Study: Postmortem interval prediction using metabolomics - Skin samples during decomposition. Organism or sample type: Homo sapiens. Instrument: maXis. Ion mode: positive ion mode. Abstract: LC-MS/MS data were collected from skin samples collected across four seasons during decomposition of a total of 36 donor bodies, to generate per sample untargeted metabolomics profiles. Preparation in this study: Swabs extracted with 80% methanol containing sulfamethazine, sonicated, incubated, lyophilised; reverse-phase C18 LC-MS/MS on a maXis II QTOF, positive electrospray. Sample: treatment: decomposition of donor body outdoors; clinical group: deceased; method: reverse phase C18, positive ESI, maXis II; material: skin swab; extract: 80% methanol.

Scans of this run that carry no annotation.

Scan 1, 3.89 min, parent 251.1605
Mass: 93.071 94.020 120.079 133.063 158.960 162.123 165.073 166.082 173.119 183.137 197.112 197.180 206.155 228.145
rel. int.: 43 44 100 49 40 36 43 60 38 43 48 38 60 54

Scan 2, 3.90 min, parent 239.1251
Mass: 99.032 105.030 110.064 119.083 135.104 163.071 164.082 177.164 180.128 182.090 193.122 198.121 223.148 239.122
rel. int.: 6 8 7 8 6 41 9 6 7 8 7 7 8 100

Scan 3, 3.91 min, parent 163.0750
Mass: 91.052 105.032 163.072
rel. int.: 11 33 100

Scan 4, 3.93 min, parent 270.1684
Mass: 84.076 93.076 105.031 113.063 140.142 159.123 179.116 213.150 226.218 235.136 251.207 252.121 252.150 253.160
rel. int.: 17 15 15 18 16 17 18 14 49 14 30 28 100 18

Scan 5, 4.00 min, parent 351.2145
Mass: 186.147 203.141 219.151 223.136 263.140 274.220 292.189 295.217 333.209 334.209 349.161 349.194 349.253 351.212
rel. int.: 6 5 6 8 5 8 6 6 6 6 27 21 12 100

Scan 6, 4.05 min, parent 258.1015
Mass: 105.035 163.055 163.076 164.078 165.079 178.972 179.003 184.164 191.052 197.010 215.016 239.161 240.135 258.105
rel. int.: 58 30 75 100 18 14 28 15 15 19 29 22 23 23

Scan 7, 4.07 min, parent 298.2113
Mass: 100.066 105.033 114.067 163.074 173.104 179.109 210.066 222.224 277.193 279.219 282.236 296.141 296.241 298.212
rel. int.: 12 15 37 29 13 10 12 11 10 10 13 16 12 100

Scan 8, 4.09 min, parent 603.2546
Mass: 261.109 365.132 366.140 367.141
rel. int.: 26 100 18 5

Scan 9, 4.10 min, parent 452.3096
Mass: 137.048 163.075 195.100 277.232 333.225 363.226 406.317 433.265 449.208 450.087 450.146 450.274 450.329 452.307
rel. int.: 22 18 10 11 11 12 10 10 10 12 10 17 11 100

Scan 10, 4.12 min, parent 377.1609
Mass: 105.036 155.116 160.992 189.106 215.018 246.186 254.145 258.097 277.220 286.181 295.074 295.097 304.767 360.257
rel. int.: 25 29 38 24 35 30 29 100 29 20 42 22 21 51

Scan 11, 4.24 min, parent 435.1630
Mass: 235.127 241.137 266.191 276.211 279.111 279.178 377.168 417.214 419.225 433.174 433.222 433.267 433.301 435.162
rel. int.: 2 2 3 2 2 2 4 2 2 2 6 2 2 100

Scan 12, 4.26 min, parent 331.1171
Mass: 101.067 105.036 105.074 149.060 231.183 257.194 275.206 293.200 295.230 311.228 312.224 314.264 329.230 331.113
rel. int.: 4 5 5 44 6 4 10 12 9 9 5 5 5 100

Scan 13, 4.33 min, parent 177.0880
Mass: 176.149 177.053 177.088 177.124
rel. int.: 18 10 100 65

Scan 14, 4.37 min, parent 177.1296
Mass: 176.984 177.025 177.048 177.079 177.096 177.130
rel. int.: 1 5 7 10 14 100

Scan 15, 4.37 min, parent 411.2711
Mass: 114.067 226.174 233.082 257.183 277.216 295.228 296.232 393.241 394.333 395.284 409.159 409.228 409.299 411.270
rel. int.: 5 3 4 4 5 7 4 3 3 3 4 14 24 100

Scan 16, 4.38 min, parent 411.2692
Mass: 99.091 114.067 210.126 226.177 233.080 258.183 277.212 278.223 295.221 393.210 409.187 409.267 409.297 411.269
rel. int.: 9 4 4 5 4 4 6 4 11 5 4 17 30 100

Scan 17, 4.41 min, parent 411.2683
Mass: 99.092 118.081 195.128 226.185 228.197 269.185 295.225 296.233 385.191 391.274 409.215 409.260 409.299 411.271
rel. int.: 9 11 9 12 58 9 13 8 11 8 30 92 24 100

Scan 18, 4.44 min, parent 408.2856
Mass: 97.089 114.067 115.069 137.043 138.052 163.075 277.212 293.208 295.224 296.229 388.257 392.280 406.289 408.289
rel. int.: 10 100 11 11 11 9 28 9 48 7 10 8 62 47

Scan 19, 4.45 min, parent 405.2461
Mass: 114.067 137.047 189.116 274.200 274.221 277.213 292.200 295.221 337.104 369.268 387.230 403.222 403.253 405.252
rel. int.: 34 59 17 14 17 22 12 32 12 11 20 12 14 100

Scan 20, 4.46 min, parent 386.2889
Mass: 141.112 165.129 184.135 189.109 200.193 212.120 230.137 231.140 264.140 277.218 367.250 384.244 384.308 386.292
rel. int.: 7 7 32 11 6 14 100 22 6 7 8 13 7 42

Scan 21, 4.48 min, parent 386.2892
Mass: 90.058 230.139 231.129 271.076 279.232 295.227 343.125 366.253 366.277 369.223 384.203 384.283 384.317 386.295
rel. int.: 18 100 9 9 13 10 8 10 8 10 9 11 12 46

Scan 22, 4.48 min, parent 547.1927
Mass: 233.072 261.109 277.213 335.188 336.981 337.103 338.107 545.274 545.323
rel. int.: 17 9 5 4 5 100 34 4 6

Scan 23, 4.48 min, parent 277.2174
Mass: 98.061 107.085 114.097 131.087 166.098 169.109 173.125 184.963 195.110 205.151 233.088 233.135 241.189 243.212
rel. int.: 100 79 56 67 57 57 63 58 59 84 58 76 60 59

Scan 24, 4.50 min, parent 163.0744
Mass: 105.033 163.075
rel. int.: 24 100

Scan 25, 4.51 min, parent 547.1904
Mass: 233.075 337.103 338.110 339.111 544.295 544.395 545.320 545.381
rel. int.: 20 100 14 7 4 5 6 5

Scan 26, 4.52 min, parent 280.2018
Mass: 105.071 114.062 121.103 154.167 163.105 174.107 187.149 194.162 197.085 238.192 262.227 278.190 278.222 280.202
rel. int.: 2 9 2 2 2 2 2 2 2 3 2 3 2 100

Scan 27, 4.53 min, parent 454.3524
Mass: 93.071 115.051 128.137 261.113 268.214 280.157 282.206 295.228 326.240 421.267 436.310 452.265 452.339 454.349
rel. int.: 4 5 5 4 6 5 5 5 7 5 4 15 5 100

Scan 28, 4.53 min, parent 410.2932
Mass: 114.066 115.071 181.103 256.161 256.185 275.196 277.207 284.186 295.229 319.210 392.287 394.258 408.241 408.289
rel. int.: 100 8 7 8 8 6 10 9 33 7 7 8 21 28

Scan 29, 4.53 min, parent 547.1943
Mass: 233.045 233.077 261.105 337.032 337.105 338.102 545.302 545.357
rel. int.: 6 13 5 6 100 21 5 8

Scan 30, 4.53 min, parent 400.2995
Mass: 89.025 100.050 159.065 200.208 214.211 244.150 254.139 380.182 382.309 383.254 383.374 398.219 398.295 398.333
rel. int.: 25 29 28 54 40 100 28 28 54 70 25 40 71 74

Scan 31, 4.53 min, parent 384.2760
Mass: 90.057 95.087 138.049 181.123 229.145 230.137 252.157 256.167 277.164 277.214 382.186 382.259 382.294 384.281
rel. int.: 23 18 18 23 17 18 22 22 32 44 18 62 100 42

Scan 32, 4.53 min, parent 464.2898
Mass: 121.092 148.047 164.084 168.066 170.079 334.201 336.126 375.228 445.268 446.270 446.313 447.319 462.303 464.284
rel. int.: 25 18 27 35 100 21 21 20 19 19 20 20 44 55

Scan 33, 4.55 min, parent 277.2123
Mass: 95.082 107.087 109.078 109.099 134.103 135.098 135.126 139.106 175.141 191.056 223.109 271.124 275.130 277.212
rel. int.: 11 20 9 13 12 12 10 9 15 11 10 9 9 100

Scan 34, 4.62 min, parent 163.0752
Mass: 105.034 163.072
rel. int.: 22 100

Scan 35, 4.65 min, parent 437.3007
Mass: 138.048 195.079 208.139 276.194 277.202 297.251 418.226 420.261 422.272 435.127 435.229 435.282 435.330 437.297
rel. int.: 9 9 9 13 10 10 18 16 9 10 35 58 16 100

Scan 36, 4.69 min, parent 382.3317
Mass: 86.094 128.143 129.144 133.084 161.096 165.123 167.149 196.199 223.095 316.200 367.252 380.241 380.308 382.328
rel. int.: 2 9 4 2 4 3 2 5 3 2 3 3 9 100

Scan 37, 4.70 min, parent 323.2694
Mass: 135.116 177.128 215.029 217.144 221.201 229.163 277.220 289.182 305.252 306.183 306.247 307.181 307.233 323.267
rel. int.: 8 8 8 8 8 10 10 17 13 8 19 11 14 100

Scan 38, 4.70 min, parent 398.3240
Mass: 165.099 181.152 191.185 214.215 268.227 284.225 311.229 351.199 379.212 381.218 396.233 396.287 396.316 398.324
rel. int.: 5 5 6 14 5 10 10 5 6 5 6 17 18 100

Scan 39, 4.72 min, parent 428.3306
Mass: 196.202 242.209 243.215 286.197 408.301 408.319 409.304 409.345 410.295 410.350 426.290 426.323 426.366 428.333
rel. int.: 17 100 9 11 6 7 6 28 7 8 16 8 6 45

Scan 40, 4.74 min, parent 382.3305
Mass: 95.087 100.114 121.109 128.122 142.160 195.090 235.137 289.184 305.161 363.300 380.187 380.255 380.304 382.326
rel. int.: 12 6 5 8 5 6 5 6 5 5 6 10 11 100

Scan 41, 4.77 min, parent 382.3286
Mass: 119.078 128.145 142.159 163.144 172.134 275.117 281.131 289.169 320.209 366.233 380.203 380.246 380.317 382.331
rel. int.: 4 7 7 5 3 4 3 3 4 3 6 4 5 100

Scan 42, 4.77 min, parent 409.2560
Mass: 116.074 137.061 226.179 247.195 269.124 295.209 299.152 317.225 325.269 373.191 374.247 407.247 407.291 409.253
rel. int.: 2 2 5 2 2 3 4 3 2 2 2 7 3 100

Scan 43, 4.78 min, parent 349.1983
Mass: 109.063 119.097 125.090 137.100 137.118 165.049 193.124 208.108 243.203 263.179 295.184 312.216 347.177 347.228
rel. int.: 30 29 24 26 23 24 21 24 22 27 21 34 63 100

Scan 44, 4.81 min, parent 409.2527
Mass: 98.061 181.120 185.116 224.209 237.210 245.195 279.134 293.213 346.262 346.295 392.281 407.238 407.317 409.252
rel. int.: 4 4 4 4 4 4 4 5 4 4 5 9 6 100

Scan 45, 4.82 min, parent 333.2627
Mass: 149.059 150.064 157.083 167.142 173.121 183.141 203.131 279.226 295.223 297.215 297.245 315.242 317.207 333.263
rel. int.: 100 14 8 10 8 9 11 53 11 14 14 8 8 34

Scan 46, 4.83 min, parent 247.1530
Mass: 89.021 107.035 118.018 135.029 145.001 145.083 146.051 150.061 155.071 159.071 173.080 178.157 191.092 247.150
rel. int.: 100 20 10 54 10 32 13 14 12 12 99 17 89 58

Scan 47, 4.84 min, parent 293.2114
Mass: 95.028 95.084 125.099 137.092 151.113 163.109 173.119 177.127 189.112 245.175 275.195 276.196 277.214 291.157
rel. int.: 26 34 28 29 34 32 39 34 49 25 100 39 80 47

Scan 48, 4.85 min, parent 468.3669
Mass: 140.105 158.121 172.130 173.134 258.167 261.109 269.134 276.201 294.208 312.216 313.219 451.365 466.318 468.369
rel. int.: 3 6 9 3 2 6 2 3 4 19 4 2 3 100

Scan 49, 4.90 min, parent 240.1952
Mass: 100.076 105.005 105.033 105.070 112.073 118.095 135.122 163.075 164.062 164.082 214.072 222.184 223.125 240.196
rel. int.: 5 2 11 2 2 2 2 27 3 2 2 3 2 100

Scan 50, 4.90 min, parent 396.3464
Mass: 100.113 128.142 134.026 175.143 183.200 210.206 303.200 311.224 361.281 378.223 379.238 394.227 394.286 396.348
rel. int.: 10 13 4 4 4 4 4 4 5 4 5 8 10 100

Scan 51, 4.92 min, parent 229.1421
Mass: 93.069 109.100 127.069 149.062 150.061 173.116 174.092 199.228 210.118 211.107 211.178 212.080 212.171 229.143
rel. int.: 5 13 4 10 4 16 4 4 5 4 5 4 4 100

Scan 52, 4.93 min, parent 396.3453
Mass: 128.147 165.047 176.154 177.118 291.145 293.153 293.191 303.230 313.212 335.171 379.209 394.239 394.299 396.346
rel. int.: 14 9 8 8 9 10 8 16 9 9 11 19 17 100

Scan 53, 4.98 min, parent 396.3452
Mass: 100.116 118.063 123.115 128.145 142.151 179.092 253.151 277.191 306.212 337.106 380.302 394.221 394.286 396.347
rel. int.: 7 3 3 7 6 3 3 3 4 3 3 5 13 100

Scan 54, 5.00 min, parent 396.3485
Mass: 83.066 96.034 118.030 128.145 140.102 193.115 305.261 372.177 378.320 379.284 394.200 394.224 394.268 396.347
rel. int.: 4 4 4 8 4 4 4 4 4 4 6 5 6 100

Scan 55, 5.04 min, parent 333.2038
Mass: 125.088 149.059 167.095 168.076 234.250 277.216 279.240 287.190 295.218 296.118 315.177 315.202 331.226 333.201
rel. int.: 4 42 4 3 3 4 5 3 3 3 4 5 3 100

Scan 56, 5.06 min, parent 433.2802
Mass: 121.035 137.047 138.049 181.161 415.270 417.277 431.332 433.279
rel. int.: 2 34 2 2 5 1 1 100

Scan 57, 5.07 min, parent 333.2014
Mass: 119.076 149.060 150.063 215.117 225.111 261.233 277.210 279.240 314.238 315.184 315.219 331.182 331.213 333.202
rel. int.: 6 73 9 5 8 4 6 4 4 5 6 6 7 100

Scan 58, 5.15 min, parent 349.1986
Mass: 99.081 119.085 157.080 173.132 185.081 203.106 207.052 214.117 247.105 329.194 330.259 331.194 347.183 349.195
rel. int.: 22 28 19 22 23 45 21 20 21 21 38 24 29 100

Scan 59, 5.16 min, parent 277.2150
Mass: 93.075 107.050 113.095 135.122 149.130 155.032 161.137 175.135 185.118 195.140 241.188 259.191 261.222 277.212
rel. int.: 13 20 22 18 14 12 15 16 13 13 18 15 14 100

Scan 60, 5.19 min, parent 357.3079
Mass: 105.038 107.086 121.034 121.066 163.075 179.069 211.097 229.161 341.230 351.172 355.211 355.252 355.289 357.309
rel. int.: 13 13 13 14 23 15 11 11 12 11 12 13 23 100
